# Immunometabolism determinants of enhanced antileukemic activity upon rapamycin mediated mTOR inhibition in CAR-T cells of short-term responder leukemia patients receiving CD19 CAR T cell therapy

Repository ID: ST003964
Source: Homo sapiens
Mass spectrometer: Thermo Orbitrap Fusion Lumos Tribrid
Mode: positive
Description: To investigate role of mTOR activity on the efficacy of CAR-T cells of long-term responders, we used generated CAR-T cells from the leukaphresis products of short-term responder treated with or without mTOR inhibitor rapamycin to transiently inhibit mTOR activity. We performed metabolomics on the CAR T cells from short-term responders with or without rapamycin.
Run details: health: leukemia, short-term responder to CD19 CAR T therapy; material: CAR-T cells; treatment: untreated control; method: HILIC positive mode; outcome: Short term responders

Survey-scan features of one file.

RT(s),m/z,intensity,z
427,360.3624,1.6e5,-
427,284.3313,1.4e5,-
427,257.3033,1.1e5,-
427,122.0812,2.4e5,-
427,196.1808,1.5e5,-
430,129.1022,6.9e5,-
430,86.0964,1.0e6,-
430,139.1230,6.5e5,-
432,232.9983,4.7e5,-
433,121.9661,5.8e5,-
433,368.4249,2.3e5,-
434,702.5626,1.5e5,-
434,725.5569,1.4e5,-
435,102.1320,2.7e5,-
435,137.0985,1.3e5,-
435,95.0604,4.3e5,-
436,689.5587,2.4e5,1
437,120.0808,7.7e5,-
437,119.1260,5.8e5,-
437,701.5589,3.9e5,-
437,286.0729,2.3e5,-
437,202.2165,9.0e5,-
437,675.5432,3.9e5,1
437,199.9990,1.5e5,-
438,102.1327,2.3e5,-
438,164.9671,1.3e5,-
438,304.3001,1.2e5,-
439,88.0505,8.3e5,-
440,155.9742,1.5e5,-
440,721.5060,5.8e5,1
440,165.9653,5.6e5,-
440,524.3708,5.5e5,1
441,163.9684,9.2e5,-
441,208.9907,3.4e5,-
441,241.0966,2.3e5,-
441,235.2381,2.0e5,-
441,429.2893,1.2e5,-
442,204.9949,8.2e5,1
442,165.0509,6.0e5,-
442,167.9641,3.9e5,-
443,124.0869,8.6e5,-
443,202.9942,2.9e5,-
443,203.9955,1.9e5,-
443,537.8789,1.8e5,-
443,175.9853,1.7e5,-
443,181.9790,1.6e5,-
443,196.0040,1.1e5,-
444,125.1073,1.3e6,-
444,154.0050,1.5e5,-
444,183.0615,1.4e5,-
444,139.9879,8.0e5,1
444,214.9876,6.1e5,-
444,218.0233,2.3e5,-
445,256.2999,4.7e5,-
445,159.9700,2.6e5,-
446,81.0447,8.0e5,-
446,162.9689,2.8e5,-
446,124.0869,8.2e5,-
446,157.9746,5.9e5,-
446,139.1230,5.5e5,-
446,201.9757,4.4e5,-
446,203.9711,1.5e5,-
447,103.1311,1.1e6,-
447,184.0030,4.5e5,-
447,141.9834,3.1e5,-
447,522.3551,2.2e5,-
447,238.0487,3.9e5,-
448,154.9774,1.1e5,-
449,234.0579,2.4e5,-
449,237.0474,2.0e5,-
449,457.3043,1.6e5,-
449,87.0998,1.3e5,-
449,158.0125,3.7e5,-
449,473.2644,1.9e5,-
449,197.0008,1.3e5,-
450,216.0278,5.6e5,-
450,164.0069,5.6e5,-
450,481.3996,3.5e5,-
450,214.0597,2.8e5,-
450,291.1077,2.7e5,-
450,124.0869,8.9e5,-
450,216.0552,1.1e5,-
451,240.0469,2.0e5,-
452,293.1031,1.2e5,-
452,239.0475,1.1e5,-
452,119.1260,6.2e5,-
452,241.2038,5.8e5,2
453,200.0231,3.2e5,-
453,175.0012,2.6e5,-
453,197.0332,2.2e5,-
453,443.3052,1.3e5,-
453,157.1699,2.8e5,-
453,180.1092,1.5e5,-
453,429.2733,1.2e5,-
454,81.0447,7.6e5,-
454,75.0998,1.9e5,-
455,117.1135,3.0e5,-
455,759.5636,1.3e5,1
456,497.3429,1.3e5,-
457,162.0087,1.3e6,-
457,268.9985,1.4e5,-
457,173.0332,6.0e5,-
457,119.1260,5.7e5,-
457,156.0066,3.8e5,-
457,175.0287,2.1e5,-
457,123.0804,2.0e5,-
457,158.0021,1.6e5,-
457,182.0317,1.4e5,-
458,122.0964,6.5e5,-
458,496.3396,5.4e5,-
458,95.0604,3.7e5,-
459,81.0447,8.3e5,-
460,257.0194,1.2e5,-
461,124.0869,7.0e5,-
461,290.1171,4.1e5,-
461,97.9913,1.2e5,-
462,261.0779,3.6e5,-
462,348.1698,1.8e5,-
463,277.1911,3.7e5,-
465,81.0447,7.7e5,1
466,176.9966,1.3e5,-
467,124.0869,6.2e5,-
468,110.0212,1.1e5,-
470,100.1121,3.1e5,-
470,81.0447,7.6e5,-
471,815.6940,2.9e5,1
474,198.1601,3.1e5,-
474,504.0407,1.8e5,-
474,123.0803,1.3e5,-
475,88.0757,1.5e5,-
475,95.0604,3.5e5,-
478,811.6682,4.0e5,1
479,120.0807,3.7e5,1
479,785.6524,3.0e5,1
479,799.6677,1.7e5,1
479,787.6658,1.4e5,1
480,94.1356,4.6e5,-
480,727.5716,1.3e5,-
481,677.5587,2.7e5,1
482,95.0603,3.6e5,-
482,101.1073,3.4e5,-
482,487.0141,1.6e5,-
483,731.6056,5.1e5,1
483,717.5900,3.8e5,1
483,729.5897,2.6e5,1
483,371.3268,1.1e5,-
484,184.0734,1.1e6,-
484,78.1747,6.5e5,-
484,761.6273,5.8e5,1
484,725.5565,5.4e5,1
484,139.1230,3.9e5,-
484,78.1762,2.9e5,-
484,371.2645,2.4e5,2
484,78.2862,2.3e5,-
484,98.9842,1.6e5,-
484,436.3551,1.5e5,-
484,124.9998,1.3e5,-
484,123.0804,1.2e5,-
484,78.2877,1.1e5,-
484,701.5591,1.2e6,1
484,94.1356,7.8e5,-
484,262.1915,1.1e5,-
485,689.5590,6.7e5,1
485,81.0447,7.2e5,1
485,119.1259,4.8e5,-
485,87.0917,1.5e5,-
485,508.3758,1.3e5,-
486,675.5433,1.2e6,1
486,130.1590,8.4e5,-
486,95.0604,4.3e5,-
486,299.0103,3.6e5,-
487,301.0085,3.3e5,-
487,238.0976,1.6e5,-
487,343.2955,1.3e5,-
487,123.0804,1.1e5,-
488,125.1073,7.0e5,-
488,124.0869,5.2e5,-
488,101.1073,3.8e5,-
488,134.1176,1.4e5,-
491,115.1230,2.9e5,-
491,480.3446,1.2e5,-
492,262.0857,4.3e5,-
492,95.0604,3.2e5,-
492,112.0505,1.3e5,-
492,123.0804,1.1e5,-
494,95.0603,3.2e5,-
494,92.0368,3.0e5,-
494,117.1134,2.4e5,-
495,124.0869,4.8e5,-
497,81.0447,6.9e5,-
497,544.3391,1.6e5,1
497,546.3536,1.4e5,-
497,522.3551,8.0e5,1
497,243.1123,4.9e5,-
498,95.0604,3.5e5,-
498,81.0447,6.8e5,-
498,101.1073,3.8e5,-
498,510.3555,1.4e5,-
499,119.1259,4.2e5,-
500,182.1652,3.5e5,-
500,510.3915,1.6e5,1
500,101.1073,4.1e5,-
500,250.0857,1.1e5,-
501,92.0369,2.8e5,-
501,494.3241,1.3e5,-
501,319.1311,1.2e5,-
501,241.2038,6.3e5,2
501,130.1590,5.1e5,-
501,481.3999,3.4e5,1
501,267.9680,2.7e5,-
501,269.9662,2.5e5,-
502,119.1260,3.9e5,-
502,502.2926,2.0e5,1
503,482.3604,3.0e5,1
503,438.2980,1.1e5,-
503,247.1667,4.2e5,-
503,322.1545,2.8e5,-
503,237.0905,2.7e5,-
503,157.1336,1.3e5,-
504,130.1590,5.0e5,-
504,236.1758,1.6e5,-
504,603.5345,1.5e5,1
504,264.1013,5.4e5,1
504,158.1533,1.5e5,-
504,243.0992,1.1e5,-
505,101.0709,1.8e5,-
509,482.3240,2.1e5,-
509,651.5347,1.4e5,1
509,104.1087,6.8e5,1
509,625.5190,5.4e5,1
509,887.5626,3.3e5,1
509,95.0603,3.2e5,-
509,122.0964,3.1e5,-
509,234.1966,2.0e5,-
509,653.5497,1.9e5,1
509,836.5427,1.7e5,1
509,655.5649,1.6e5,1
510,838.5567,1.3e5,1
510,309.1229,1.2e5,-
510,73.0760,3.7e5,-
510,123.0802,1.2e5,-
511,812.5416,1.4e5,1
511,170.1288,5.3e5,1
511,605.5499,4.5e5,1
511,788.5431,1.4e5,1
511,814.5571,1.4e5,1
512,327.1412,9.2e5,1
512,265.1773,2.9e5,-
512,599.5034,2.4e5,1
512,392.2464,1.7e5,1
512,778.5580,1.5e5,1
513,269.0882,8.3e5,1
513,790.5580,5.6e5,1
513,92.0369,2.6e5,-
513,267.2068,1.9e5,-
513,601.5183,1.1e5,-
513,144.1132,1.1e5,-
513,86.0964,6.1e5,1
513,603.5347,4.8e5,1
513,291.0703,4.5e5,1
513,152.0473,1.8e5,-
513,762.5274,1.2e5,-
514,129.1022,6.8e5,1
514,117.1134,5.1e5,-
514,85.0759,4.4e5,-
514,251.0697,3.3e5,1
514,377.1454,2.2e5,-
514,118.0863,2.0e5,-
514,577.5186,1.6e5,1
514,124.0869,7.5e5,-
514,81.0447,6.9e5,-
514,125.1073,6.4e5,-
514,156.9840,4.2e5,-
514,153.0903,2.8e5,-
514,158.9810,1.2e5,-
515,95.0604,3.6e5,-
516,152.0706,1.2e5,-
517,119.1260,1.8e5,-
517,103.1310,1.5e5,-
518,95.0603,3.0e5,-
520,123.9643,1.2e5,-
520,121.9661,3.2e5,-
520,122.0964,2.7e5,-
520,75.0997,2.3e5,-
520,120.1019,1.2e5,-
522,111.0553,2.8e5,-
522,97.0760,1.3e5,-
522,106.0862,4.6e5,-
522,124.0869,4.0e5,-
522,130.1590,2.3e5,-
523,120.9821,3.3e5,-
523,156.1131,2.3e5,-
523,120.1019,1.7e5,-
523,103.1311,1.7e5,-
525,123.9643,3.0e5,-
525,552.0601,3.6e5,-
525,417.5552,1.1e5,-
526,553.0587,3.5e5,-
526,342.0443,2.7e5,-
526,445.0552,1.6e5,-
526,337.0518,1.4e5,-
526,311.5489,1.3e5,-
526,177.0436,1.3e6,-
526,709.0726,1.3e6,1
526,707.0756,3.1e5,-
526,554.0569,3.1e5,-
526,391.0535,2.0e5,-
526,721.0545,1.8e5,-
526,418.5539,1.5e5,-
527,717.0605,1.3e6,1
527,287.0443,5.9e5,-
527,336.0533,4.1e5,-
527,446.0538,3.1e5,1
527,551.0616,2.7e5,-
527,499.0568,2.3e5,-
527,289.0414,2.0e5,-
527,501.0540,1.7e5,-
527,607.0606,1.6e5,1
527,658.0666,1.2e5,-
527,363.5533,1.2e5,-
528,338.0504,9.5e5,-
528,285.0472,9.1e5,-
528,340.0473,7.5e5,-
528,283.0501,5.5e5,-
528,122.9803,2.9e5,-
528,339.0486,2.6e5,-
528,393.0506,2.2e5,-
528,364.5518,1.9e5,-
528,497.0598,1.8e5,-
528,341.0456,1.4e5,-
528,556.0541,1.4e5,-
528,420.5509,1.1e5,-
528,232.0438,1.1e5,-
528,392.0520,1.1e5,-
528,662.0611,1.1e5,-
528,181.0377,4.5e5,-
528,444.0567,2.4e5,-
528,555.0555,2.1e5,-
528,365.5503,2.1e5,-
528,550.0632,1.8e5,-
528,366.5489,1.7e5,-
528,419.5523,1.7e5,-
528,605.0634,1.5e5,-
528,660.0636,1.4e5,-
528,71.0370,1.3e5,-
529,395.0477,1.1e5,-
529,123.9643,4.4e5,-
529,111.0552,3.4e5,-
529,122.9803,3.1e5,-
529,122.0964,2.5e5,-
530,103.9553,9.6e5,-
530,120.9821,6.6e5,-
530,147.9836,6.2e5,-
530,95.0603,2.4e5,-
530,75.0997,2.2e5,-
531,121.9661,1.1e6,-
531,105.9535,4.2e5,-
531,106.0862,9.9e5,1
531,111.0553,6.0e5,1
531,152.0706,5.4e5,1
531,170.1288,4.6e5,1
531,156.1131,2.0e5,-
531,73.0760,1.8e5,-
531,101.0709,1.7e5,-
531,166.0863,1.2e5,-
532,124.0869,6.6e5,-
532,125.1073,6.3e5,-
532,123.9643,5.2e5,-
532,145.9791,2.8e5,-
532,663.4534,2.0e5,1
532,97.0760,2.0e5,-
532,117.0481,1.7e5,-
532,111.0917,1.3e5,-
532,196.1445,1.2e5,-
532,105.0658,1.1e5,-
533,118.0862,2.2e5,-
533,92.0369,2.0e5,-
533,102.1277,1.3e6,-
534,117.1134,4.1e5,-
535,89.0345,1.8e5,-
535,126.1365,1.3e5,-
535,274.0857,1.1e5,-
536,121.9661,8.2e5,-
537,119.1259,4.3e5,-
538,123.9643,2.9e5,-
538,124.0869,5.7e5,1
538,106.0862,3.7e5,-
538,95.0604,2.9e5,-
538,92.0369,2.3e5,-
539,81.0447,5.7e5,-
539,235.2381,9.0e5,1
539,100.1121,3.9e5,-
539,122.0964,2.4e5,-
540,120.9821,4.2e5,-
541,156.1131,1.7e5,-
541,118.1175,1.4e5,-
542,251.0697,4.7e5,1
542,129.1022,3.2e5,-
542,92.0369,2.4e5,-
542,112.0505,1.2e5,-
